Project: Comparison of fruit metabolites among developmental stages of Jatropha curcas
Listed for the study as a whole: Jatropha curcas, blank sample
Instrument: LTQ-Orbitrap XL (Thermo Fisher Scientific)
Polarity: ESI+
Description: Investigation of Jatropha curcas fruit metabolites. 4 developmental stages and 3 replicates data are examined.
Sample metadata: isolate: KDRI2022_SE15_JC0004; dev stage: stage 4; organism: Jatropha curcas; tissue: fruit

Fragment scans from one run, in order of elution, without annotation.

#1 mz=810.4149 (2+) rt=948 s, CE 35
666.0528 | 149; 679.7949 | 293
680.4866 | 292; 722.6520 | 136
736.5634 | 1000; 737.5084 | 185
787.7425 | 89; 788.3945 | 68
801.9136 | 159; 1065.3899 | 82
1164.4265 | 181; 1165.4913 | 119
1221.5227 | 76; 1222.5381 | 49

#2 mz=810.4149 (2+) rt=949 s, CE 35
666.0837 | 165; 679.8859 | 443
680.5469 | 365; 723.0159 | 118
736.3169 | 827; 737.0844 | 1000
788.2433 | 195; 793.5932 | 95
801.8022 | 410; 802.5478 | 101
1065.3878 | 86; 1164.4473 | 258
1165.5386 | 177; 1221.6107 | 102

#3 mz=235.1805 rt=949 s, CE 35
86.0291 | 1000; 87.0378 | 59

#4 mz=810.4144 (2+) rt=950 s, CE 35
666.0758 | 232; 680.0269 | 787
680.8963 | 183; 722.3102 | 117
723.0945 | 169; 736.3837 | 1000
737.0270 | 885; 787.8609 | 151
788.5555 | 170; 801.8800 | 276
1065.3807 | 137; 1164.5236 | 327
1165.5170 | 136; 1221.4854 | 124

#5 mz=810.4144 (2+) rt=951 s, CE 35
666.1170 | 133; 680.0665 | 463
681.1481 | 83; 722.4751 | 71
723.2664 | 72; 736.6212 | 1000
737.6180 | 162; 788.1215 | 146
801.9583 | 265; 1065.4473 | 76
1164.4730 | 177; 1165.4896 | 105
1221.5325 | 80; 1222.4751 | 49

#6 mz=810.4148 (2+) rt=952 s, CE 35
665.8206 | 72; 666.5369 | 87
679.8219 | 294; 680.4915 | 292
722.6317 | 141; 736.5839 | 1000
737.5515 | 230; 788.1210 | 192
801.7817 | 179; 1065.4601 | 88
1164.3916 | 206; 1165.5247 | 143
1221.5165 | 84; 1222.5073 | 78

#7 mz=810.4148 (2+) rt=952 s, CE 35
666.2606 | 98; 680.0386 | 440
680.8506 | 85; 722.3754 | 60
722.9987 | 82; 736.5640 | 1000
737.5695 | 235; 787.8508 | 89
788.4582 | 105; 802.0189 | 300
1065.4265 | 89; 1164.4641 | 187
1165.5137 | 121; 1221.4237 | 73

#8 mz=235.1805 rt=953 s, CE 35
86.0112 | 1000; 87.0999 | 64

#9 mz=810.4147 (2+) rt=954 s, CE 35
665.7909 | 114; 666.5167 | 128
679.8539 | 375; 680.4698 | 421
722.6070 | 178; 736.3774 | 1000
737.0236 | 741; 787.9366 | 142
788.6021 | 155; 801.8702 | 243
1065.4086 | 134; 1164.4574 | 261
1165.5002 | 167; 1221.4753 | 115

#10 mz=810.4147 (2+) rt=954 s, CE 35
666.0266 | 164; 679.8381 | 440
680.4697 | 370; 722.3758 | 110
723.0081 | 77; 736.3176 | 941
737.0533 | 1000; 787.7887 | 99
788.4101 | 160; 801.9938 | 415
1065.4497 | 136; 1164.4703 | 235
1165.3934 | 163; 1221.5011 | 131

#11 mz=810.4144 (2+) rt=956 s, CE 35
665.8505 | 135; 666.5223 | 118
680.1008 | 833; 680.9763 | 107
722.3937 | 136; 723.2064 | 111
736.3123 | 1000; 737.1190 | 980
788.0557 | 251; 802.0175 | 180
1065.4166 | 137; 1164.4232 | 296
1165.5305 | 179; 1221.5701 | 137

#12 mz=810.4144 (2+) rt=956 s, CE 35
666.1111 | 207; 679.8328 | 403
680.4679 | 476; 722.4171 | 94
723.1088 | 116; 736.3200 | 817
737.0086 | 1000; 787.9085 | 187
788.6303 | 105; 802.0209 | 413
1065.4619 | 130; 1164.4712 | 282
1165.4790 | 160; 1221.5035 | 115

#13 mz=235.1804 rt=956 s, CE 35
86.0648 | 1000; 87.0372 | 61

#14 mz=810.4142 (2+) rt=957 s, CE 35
666.0054 | 138; 680.0579 | 482
680.9898 | 95; 722.6418 | 126
736.5593 | 1000; 737.5436 | 130
788.0375 | 132; 793.0842 | 61
794.0298 | 62; 801.7176 | 144
1065.4065 | 65; 1164.5161 | 188
1165.4896 | 114; 1221.5422 | 71

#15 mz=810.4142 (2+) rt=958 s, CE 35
666.4387 | 135; 680.0450 | 841
681.0984 | 199; 722.4796 | 139
723.2996 | 100; 736.2817 | 914
737.0833 | 1000; 788.0817 | 266
793.3062 | 94; 801.9530 | 528
1065.4001 | 126; 1164.3711 | 291
1165.5305 | 179; 1221.5266 | 127

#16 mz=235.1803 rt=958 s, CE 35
86.0392 | 1000; 87.0849 | 57

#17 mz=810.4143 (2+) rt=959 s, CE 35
666.0767 | 109; 680.0385 | 535
681.0141 | 109; 722.6028 | 137
736.5428 | 1000; 737.4980 | 225
787.8011 | 98; 788.4993 | 108
793.1582 | 60; 801.7440 | 117
1065.4501 | 63; 1164.4270 | 198
1165.4985 | 135; 1221.4712 | 76

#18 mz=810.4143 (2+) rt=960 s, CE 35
665.8502 | 97; 666.4816 | 139
680.0833 | 863; 681.0971 | 143
722.6702 | 246; 736.3548 | 998
736.9864 | 1000; 788.1507 | 223
793.6009 | 98; 801.9288 | 579
1065.4272 | 158; 1164.4843 | 286
1165.4897 | 206; 1221.5088 | 119

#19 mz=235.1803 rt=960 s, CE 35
86.0435 | 1000

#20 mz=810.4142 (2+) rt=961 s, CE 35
665.8866 | 79; 666.5419 | 68
679.7726 | 292; 680.4819 | 305
722.6138 | 120; 736.5330 | 1000
737.5764 | 191; 787.8361 | 95
788.5261 | 100; 801.7180 | 139
1065.4282 | 88; 1164.4434 | 224
1165.4844 | 120; 1221.4868 | 81

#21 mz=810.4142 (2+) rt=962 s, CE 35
666.0683 | 123; 680.0543 | 516
681.0898 | 120; 722.6159 | 127
736.5743 | 1000; 737.4487 | 184
787.7670 | 91; 788.5397 | 120
801.7470 | 245; 802.4524 | 73
1065.4351 | 67; 1164.4412 | 217
1165.4279 | 116; 1221.5138 | 82

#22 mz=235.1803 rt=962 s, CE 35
86.0549 | 1000; 87.1081 | 64

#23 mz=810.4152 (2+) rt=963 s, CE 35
666.1251 | 185; 680.0441 | 760
681.0451 | 162; 722.3256 | 110
723.1013 | 121; 736.3463 | 1000
737.0627 | 829; 787.8167 | 107
788.4440 | 116; 793.5812 | 106
801.7946 | 219; 1065.3375 | 116
1164.4041 | 277; 1165.5078 | 156

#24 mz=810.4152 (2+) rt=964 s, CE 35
665.8583 | 108; 666.5735 | 103
680.0591 | 675; 681.0092 | 147
722.6202 | 180; 736.2730 | 804
737.2106 | 1000; 787.8026 | 130
788.5232 | 153; 801.3998 | 118
802.0251 | 416; 1065.3975 | 117
1164.4937 | 309; 1165.4851 | 158

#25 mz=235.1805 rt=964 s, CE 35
86.0481 | 1000; 87.0088 | 62

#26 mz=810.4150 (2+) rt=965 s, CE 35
666.0935 | 148; 679.7888 | 275
680.4818 | 276; 722.6198 | 123
727.9106 | 60; 736.5464 | 1000
737.5384 | 195; 787.7802 | 76
788.5875 | 96; 801.7600 | 132
1065.3456 | 86; 1164.4307 | 185
1165.4677 | 116; 1221.5168 | 78

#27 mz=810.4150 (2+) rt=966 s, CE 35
666.0855 | 206; 680.0522 | 788
680.9359 | 123; 722.3707 | 99
723.1844 | 149; 736.3459 | 1000
737.1217 | 928; 787.8730 | 169
788.5659 | 140; 801.9155 | 479
1065.3923 | 130; 1164.4614 | 341
1165.5013 | 176; 1221.4015 | 117

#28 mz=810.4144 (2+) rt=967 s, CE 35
665.7580 | 114; 666.4781 | 158
679.8432 | 413; 680.5250 | 661
723.0325 | 142; 736.3063 | 1000
736.9838 | 956; 788.0845 | 337
789.0941 | 118; 801.7239 | 248
1065.3638 | 128; 1164.4392 | 320
1165.4880 | 213; 1221.4420 | 128

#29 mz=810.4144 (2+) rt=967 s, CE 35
666.0859 | 115; 680.0090 | 431
680.9323 | 116; 722.5524 | 106
727.7047 | 54; 736.5601 | 1000
737.6304 | 180; 788.4770 | 128
801.3907 | 61; 802.0229 | 245
1065.4458 | 84; 1164.4823 | 188
1165.4517 | 109; 1221.4636 | 70

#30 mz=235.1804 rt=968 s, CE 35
86.0389 | 1000; 87.1100 | 57

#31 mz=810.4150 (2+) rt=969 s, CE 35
666.2469 | 251; 680.1133 | 850
681.1293 | 146; 722.3667 | 110
722.9678 | 93; 736.3663 | 1000
737.2072 | 830; 788.3124 | 289
793.3531 | 77; 801.8495 | 239
1065.4114 | 131; 1164.4528 | 301
1165.5148 | 202; 1221.4589 | 121

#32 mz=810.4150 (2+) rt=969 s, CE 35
665.8895 | 111; 680.0721 | 832
680.9272 | 137; 722.3881 | 113
723.1099 | 110; 736.3856 | 955
737.1420 | 1000; 788.0886 | 265
793.4694 | 128; 801.8555 | 404
1065.4082 | 134; 1164.4380 | 309
1165.4714 | 169; 1221.3872 | 110

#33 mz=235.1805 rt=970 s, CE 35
86.0298 | 1000; 87.0821 | 58

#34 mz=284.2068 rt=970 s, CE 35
239.1331 | 1000

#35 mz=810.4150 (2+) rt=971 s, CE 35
666.0551 | 208; 680.0676 | 820
681.0923 | 133; 722.6014 | 166
736.3513 | 1000; 737.1135 | 864
787.7751 | 128; 788.5327 | 120
793.5689 | 89; 801.9839 | 235
1065.3871 | 126; 1164.4164 | 289
1165.4255 | 181; 1221.5129 | 115

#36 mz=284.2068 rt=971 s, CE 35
239.1399 | 1000

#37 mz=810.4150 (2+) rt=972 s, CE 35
666.0081 | 124; 680.0308 | 423
680.9264 | 79; 722.3818 | 78
736.5750 | 1000; 737.4255 | 173
787.9849 | 148; 793.1695 | 52
801.7556 | 267; 802.4633 | 93
1065.4104 | 81; 1164.4905 | 193
1165.4852 | 97; 1221.4501 | 85

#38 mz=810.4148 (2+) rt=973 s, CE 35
665.8855 | 79; 666.5754 | 82
680.0483 | 492; 681.0469 | 96
722.6214 | 100; 736.5542 | 1000
737.5478 | 217; 787.7498 | 91
788.5280 | 84; 801.6956 | 125
1065.4091 | 82; 1164.4392 | 187
1165.4731 | 95; 1221.4103 | 85

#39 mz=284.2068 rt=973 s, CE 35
239.1020 | 1000; 240.1343 | 45

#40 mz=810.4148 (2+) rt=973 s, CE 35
665.8640 | 125; 679.8654 | 420
680.4659 | 433; 722.6229 | 212
736.2918 | 889; 737.0221 | 1000
787.8243 | 151; 788.4963 | 172
793.1735 | 112; 801.8959 | 474
1065.4255 | 124; 1164.4353 | 304
1165.5317 | 182; 1221.4458 | 125

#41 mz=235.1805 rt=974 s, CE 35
86.0705 | 1000; 87.0726 | 510
166.0412 | 88

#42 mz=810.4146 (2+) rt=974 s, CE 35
666.0878 | 176; 679.7756 | 412
680.5457 | 520; 722.3688 | 120
723.1089 | 132; 736.3372 | 1000
737.1176 | 893; 788.0423 | 208
801.6928 | 204; 1065.4785 | 151
1164.4240 | 291; 1165.4637 | 190
1221.4357 | 116; 1222.5090 | 84

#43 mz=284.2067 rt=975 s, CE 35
120.9880 | 52; 239.1375 | 1000
240.0928 | 38; 265.1319 | 64

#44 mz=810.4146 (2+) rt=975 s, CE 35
665.8102 | 72; 666.5588 | 81
679.8120 | 306; 680.4722 | 198
681.1718 | 112; 723.1342 | 77
736.5853 | 1000; 737.5408 | 228
788.1014 | 157; 801.7628 | 246
1065.3972 | 82; 1164.4469 | 188
1165.5552 | 135; 1221.4596 | 74

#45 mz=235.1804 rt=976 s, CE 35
86.0770 | 1000; 87.0562 | 565
166.1132 | 77

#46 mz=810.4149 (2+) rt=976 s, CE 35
666.0742 | 129; 680.0491 | 431
681.0305 | 88; 722.3966 | 71
723.0505 | 68; 736.6064 | 1000
737.6501 | 163; 788.0667 | 133
793.1688 | 56; 801.7376 | 125
1065.3571 | 81; 1164.4982 | 193
1165.4852 | 107; 1221.4749 | 66

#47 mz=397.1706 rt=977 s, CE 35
306.9073 | 145; 361.0210 | 152
378.3249 | 148; 379.0218 | 1000

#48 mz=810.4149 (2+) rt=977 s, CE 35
666.0226 | 127; 680.0887 | 483
681.0677 | 124; 723.1669 | 84
736.5814 | 1000; 737.3953 | 135
737.9979 | 77; 787.8513 | 96
788.5336 | 99; 801.7897 | 270
1065.4236 | 75; 1164.4281 | 188
1165.4985 | 107; 1221.5001 | 81

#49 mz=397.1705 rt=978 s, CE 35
306.9665 | 91; 360.9020 | 132
378.8687 | 1000

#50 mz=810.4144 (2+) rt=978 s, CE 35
666.0532 | 114; 679.8250 | 296
680.5178 | 302; 722.5866 | 132
736.5777 | 1000; 737.5337 | 209
787.7768 | 92; 788.5417 | 84
793.5479 | 62; 801.7265 | 134
1065.4741 | 81; 1164.4498 | 204
1165.4766 | 104; 1221.4958 | 81

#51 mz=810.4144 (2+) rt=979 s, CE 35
665.7600 | 110; 666.5612 | 125
680.0197 | 654; 680.9901 | 157
722.3952 | 133; 723.1161 | 123
736.3032 | 729; 737.1204 | 1000
788.0253 | 198; 801.8182 | 447
1065.3672 | 120; 1164.4940 | 265
1165.4594 | 201; 1221.5271 | 136

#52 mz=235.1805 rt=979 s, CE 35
86.0674 | 1000; 87.0682 | 571
166.1106 | 93

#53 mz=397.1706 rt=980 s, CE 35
306.8857 | 113; 361.1313 | 124
378.8973 | 1000

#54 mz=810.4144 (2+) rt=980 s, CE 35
665.8388 | 148; 666.6412 | 136
679.8340 | 466; 680.5428 | 396
722.3799 | 137; 723.1924 | 136
736.3133 | 833; 737.0975 | 1000
787.8522 | 141; 793.0911 | 104
801.7278 | 187; 1065.3813 | 109
1164.4612 | 292; 1165.4946 | 188

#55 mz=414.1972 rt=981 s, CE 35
307.0011 | 38; 378.9092 | 73
396.7722 | 1000

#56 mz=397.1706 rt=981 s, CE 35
259.0126 | 39; 324.9800 | 37
340.1195 | 43; 354.2669 | 39
356.2386 | 39; 362.0319 | 210
379.3285 | 127; 380.0638 | 1000

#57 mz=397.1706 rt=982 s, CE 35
306.8115 | 109; 361.0388 | 140
378.8967 | 1000

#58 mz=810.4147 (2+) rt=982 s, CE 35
665.8422 | 74; 679.7861 | 253
680.6411 | 305; 722.3093 | 81
723.0718 | 63; 736.5981 | 1000
737.5821 | 156; 787.7465 | 85
788.5906 | 95; 801.7764 | 121
1065.3827 | 82; 1164.4535 | 185
1165.4531 | 110; 1221.4586 | 68

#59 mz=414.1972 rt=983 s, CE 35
307.0295 | 63; 345.6627 | 31
378.4475 | 35; 379.1200 | 117
395.0237 | 42; 396.2199 | 189
396.8470 | 1000

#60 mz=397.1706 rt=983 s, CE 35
235.1230 | 32; 307.1388 | 44
308.0790 | 69; 356.0534 | 52
362.1588 | 145; 369.9572 | 42
380.1472 | 1000
